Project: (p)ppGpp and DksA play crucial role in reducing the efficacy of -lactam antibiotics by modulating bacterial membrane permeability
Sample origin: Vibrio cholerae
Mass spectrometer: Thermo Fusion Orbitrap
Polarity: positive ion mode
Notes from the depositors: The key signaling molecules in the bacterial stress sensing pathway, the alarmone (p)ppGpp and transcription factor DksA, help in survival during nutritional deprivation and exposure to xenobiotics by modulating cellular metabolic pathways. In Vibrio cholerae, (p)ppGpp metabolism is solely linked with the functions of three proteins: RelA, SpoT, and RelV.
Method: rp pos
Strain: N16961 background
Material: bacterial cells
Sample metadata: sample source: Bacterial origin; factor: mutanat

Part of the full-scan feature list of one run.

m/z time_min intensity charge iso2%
148.976 0.28 4.2e4 - -
165.091 0.46 3.8e4 - -
132.150 0.52 1.5e5 - -
120.981 0.52 1.3e5 - -
84.960 0.55 7.9e5 - -
102.970 0.55 6.5e5 - -
119.019 0.55 5.9e5 - -
105.003 0.55 5.1e5 1 15
116.986 0.55 3.5e5 - -
86.993 0.55 3.0e5 - -
101.009 0.55 2.1e5 - -
132.998 0.55 2.0e5 - -
130.965 0.55 1.9e5 - -
72.081 0.55 1.8e5 - -
133.035 0.55 1.8e5 - -
301.169 0.55 1.5e5 - -
134.997 0.55 1.5e5 - -
285.191 0.55 1.4e5 - -
147.014 0.55 1.2e5 - -
121.017 0.55 9.6e4 - -
162.991 0.55 7.8e4 - -
151.009 0.55 7.0e4 - -
128.019 0.55 6.9e4 - -
161.012 0.55 6.3e4 - -
125.986 0.55 6.0e4 - -
145.035 0.55 5.3e4 - -
123.014 0.55 4.2e4 - -
166.986 0.55 3.7e4 - -
239.198 0.60 1.3e6 1 -
297.240 0.60 3.3e5 1 -
467.102 0.60 2.4e5 1 20
283.224 0.60 1.8e5 1 -
393.083 0.60 1.3e5 - -
155.068 0.60 1.3e5 - -
136.073 0.60 1.1e5 - -
309.204 0.60 9.7e4 - -
255.157 0.60 7.2e4 - -
161.094 0.60 6.7e4 - -
141.089 0.60 5.7e4 - -
301.141 0.60 3.6e4 - -
255.172 0.63 1.3e5 - -
313.214 0.63 8.3e4 - -
80.948 0.66 6.9e5 - -
142.948 0.66 9.9e4 - -
283.019 0.69 8.7e4 - -
147.077 0.69 6.8e4 - -
90.055 0.69 4.5e4 - -
148.061 0.72 9.2e6 1 -
130.050 0.72 1.0e6 - -
98.984 0.72 2.7e5 - -
102.055 0.72 2.1e5 - -
84.045 0.72 1.7e5 - -
291.130 0.72 1.4e5 - -
449.116 0.72 5.4e4 - -
118.086 0.72 4.2e4 - -
165.091 0.75 3.6e4 - -
112.051 0.78 1.2e6 - -
490.177 0.78 1.8e5 - -
391.182 0.78 1.0e5 - -
257.074 0.78 5.2e4 - -
630.071 0.78 4.9e4 - -
196.095 0.78 4.0e4 - -
116.071 0.81 5.5e5 - -
162.076 0.81 5.3e5 1 -
235.093 0.81 4.9e5 - -
427.095 0.81 2.0e5 - -
608.089 0.81 1.9e5 1 -
117.102 0.81 1.8e5 - -
325.113 0.81 1.3e5 - -
100.076 0.81 7.2e4 - -
262.103 0.81 6.9e4 - -
161.092 0.81 6.8e4 - -
268.085 0.81 6.7e4 - -
204.087 0.81 3.8e4 - -
560.079 0.84 9.6e5 1 -
247.129 0.84 6.9e5 1 -
324.059 0.84 4.1e5 - -
365.105 0.84 3.8e5 1 2
249.108 0.84 1.3e5 - -
428.037 0.84 1.2e5 - -
360.150 0.84 1.0e5 - -
667.229 0.84 8.7e4 - -
527.158 0.84 7.9e4 1 -
582.061 0.84 6.9e4 1 -
620.100 0.84 6.7e4 - -
487.166 0.84 6.0e4 - -
377.130 0.84 5.1e4 - -
144.066 0.84 5.0e4 - -
291.119 0.84 4.7e4 - -
381.079 0.84 4.4e4 1 -
219.098 0.84 3.9e4 - -
347.025 0.84 3.9e4 - -
689.211 0.84 3.7e4 1 -
157.011 0.96 2.1e5 1 -
218.981 0.96 4.6e4 - -
79.021 1.05 1.2e6 1 5
101.003 1.05 2.9e5 - -
277.103 1.05 1.5e5 1 -
157.035 1.05 6.7e4 - -
247.129 1.08 5.8e5 1 -
231.613 1.08 1.2e5 - -
462.220 1.08 7.9e4 1 -
118.086 1.11 5.0e5 1 -
72.081 1.11 1.1e5 - -
136.062 1.11 7.1e4 - -
484.117 1.11 6.5e4 - -
242.562 1.11 5.0e4 - -
398.178 1.11 4.3e4 - -
627.187 1.14 2.4e5 - -
153.054 1.14 4.1e4 - -
152.057 1.17 2.0e6 1 -
348.071 1.17 1.8e6 1 1
303.106 1.17 3.6e5 1 -
325.088 1.17 2.3e5 1 -
499.120 1.17 9.4e4 - -
370.052 1.17 5.8e4 1 -
148.097 1.17 5.6e4 - -
695.134 1.17 5.1e4 1 -
349.054 1.17 5.0e4 - -
364.065 1.20 3.1e5 1 -
174.039 1.20 2.4e5 1 -
396.113 1.20 2.1e5 1 -
441.111 1.20 4.0e4 - -
190.013 1.20 3.9e4 - -
113.035 1.23 2.6e5 1 3
249.108 1.23 1.5e5 1 -
231.098 1.23 7.7e4 - -
467.137 1.23 5.6e4 - -
205.071 1.23 4.4e4 - -
245.063 1.25 3.1e5 1 -
261.037 1.25 4.2e4 - -
240.108 1.25 4.1e4 - -
308.091 1.31 9.1e4 - -
286.090 1.31 4.7e4 1 -
217.082 1.31 3.8e4 - -
139.050 1.31 3.7e4 - -
124.039 1.37 2.3e6 1 -
150.058 1.40 2.6e5 1 -
123.055 1.46 2.0e6 1 -
220.082 1.49 3.7e4 1 -
165.091 1.49 3.7e4 - -
245.063 1.58 1.3e5 1 -
215.016 1.58 1.3e5 1 -
275.135 1.58 3.7e4 - -
205.071 1.61 4.0e4 - -
210.061 1.64 4.3e4 - -
216.171 1.67 4.3e5 1 -
137.046 1.70 1.1e6 1 -
295.066 1.70 2.4e5 1 -
273.084 1.70 1.3e5 1 -
159.028 1.73 2.2e5 1 -
153.128 1.81 4.5e5 - -
109.101 1.81 6.4e4 - -
130.050 1.84 6.0e4 - -
245.113 1.90 6.9e4 1 -
148.976 1.93 4.4e4 - -
165.091 1.96 3.9e4 - -
248.032 1.99 1.4e5 1 -
332.075 2.08 6.5e4 1 -
371.102 2.10 1.1e6 - -
217.118 2.16 4.1e4 - -
202.986 2.16 3.8e4 - -
101.023 2.19 8.3e4 - -
275.007 2.19 7.4e4 - -
286.090 2.19 7.0e4 1 -
141.016 2.19 4.6e4 - -
206.048 2.22 9.4e4 1 -
202.180 2.22 5.8e4 1 -
389.112 2.25 8.3e4 1 -
446.119 2.34 2.4e5 - -
165.091 2.34 4.4e4 - -
372.106 2.34 3.6e4 - -
165.091 2.43 3.7e4 - -
462.147 2.49 4.7e4 - -
234.243 2.58 4.6e4 - -
182.081 2.61 3.5e5 1 -
148.976 2.61 4.1e4 - -
165.055 2.61 3.7e4 - -
132.102 2.70 4.5e5 1 -
86.097 2.70 1.0e5 1 -
99.081 2.72 8.0e4 - -
165.091 2.72 4.2e4 - -
221.154 2.75 4.6e5 - -
102.970 2.78 7.8e4 - -
132.102 2.96 8.2e5 1 -
86.097 2.96 1.7e5 1 -
259.092 3.02 1.2e5 1 -
307.083 3.14 6.8e5 2 -
613.159 3.14 1.6e5 1 7
308.081 3.14 5.4e4 2 -
220.064 3.20 3.7e4 - -
148.976 3.26 4.0e4 - -
154.131 3.32 5.0e4 - -
165.091 3.32 3.8e4 - -
447.117 3.37 1.8e5 - -
169.047 3.37 5.1e4 - -
152.057 3.46 6.5e4 - -
284.099 3.46 6.0e4 - -
445.120 3.52 8.4e5 - -
101.060 3.52 4.1e4 - -
